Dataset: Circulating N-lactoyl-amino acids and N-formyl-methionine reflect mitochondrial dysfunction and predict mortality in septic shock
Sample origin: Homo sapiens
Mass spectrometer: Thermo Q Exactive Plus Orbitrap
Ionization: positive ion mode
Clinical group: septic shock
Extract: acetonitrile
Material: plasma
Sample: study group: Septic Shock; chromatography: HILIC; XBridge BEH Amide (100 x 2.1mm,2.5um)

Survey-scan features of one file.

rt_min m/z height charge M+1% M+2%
14.50 115.123 4.9e4 - - -
14.52 111.092 1.4e5 - - -
14.54 274.274 6.3e4 - - -
14.54 278.903 4.8e4 - - -
14.57 246.243 1.5e5 - - -
14.61 339.038 1.2e5 1 11 -
14.61 315.068 1.1e5 1 21 17
14.61 113.107 6.0e4 - - -
14.61 361.019 4.9e4 - - -
14.63 281.048 1.5e5 - - -
14.63 139.123 8.8e4 - - -
14.63 337.049 5.8e4 1 22 -
14.63 375.098 4.9e4 - - -
14.65 396.916 7.7e4 - - -
14.70 304.300 1.8e5 1 25 -
14.70 348.326 9.9e4 1 28 -
14.70 346.310 7.9e4 - - -
14.74 230.248 3.0e5 1 14 -
14.76 317.056 3.2e5 - - -
14.76 330.098 5.3e4 - - -
14.76 400.887 5.0e4 - - -
14.79 289.071 8.5e4 - - -
14.81 202.216 1.1e5 - - -
14.83 75.055 4.9e5 - - -
14.85 359.124 2.0e5 - - -
14.85 136.062 9.0e4 - - -
14.85 386.124 8.8e4 1 18 -
14.85 224.095 8.7e4 - - -
14.85 243.134 7.3e4 - - -
14.85 391.960 7.2e4 1 23 16
14.85 364.142 6.4e4 - - -
14.85 360.985 5.8e4 - - -
14.85 275.094 5.6e4 - - -
14.85 310.132 5.0e4 - - -
14.85 408.180 5.0e4 - - -
14.89 337.142 1.7e5 1 16 -
14.89 266.106 6.1e4 - - -
14.94 191.154 1.3e5 1 12 -
14.96 165.139 7.8e4 - - -
14.98 182.081 1.3e5 - - -
15.03 177.139 1.8e5 1 12 -
15.05 120.081 2.4e5 1 8 -
15.05 137.107 2.4e5 1 9 -
15.05 146.980 7.0e4 - - -
15.05 322.910 6.6e4 - - -
15.05 288.087 6.2e4 - - -
15.05 265.116 4.9e4 - - -
15.09 74.096 3.6e5 1 5 -
15.14 199.180 5.3e4 - - -
15.29 144.982 1.6e5 - - -
15.29 700.627 6.4e4 1 52 -
15.33 118.123 4.5e5 - - -
15.36 760.584 1.8e5 - - -
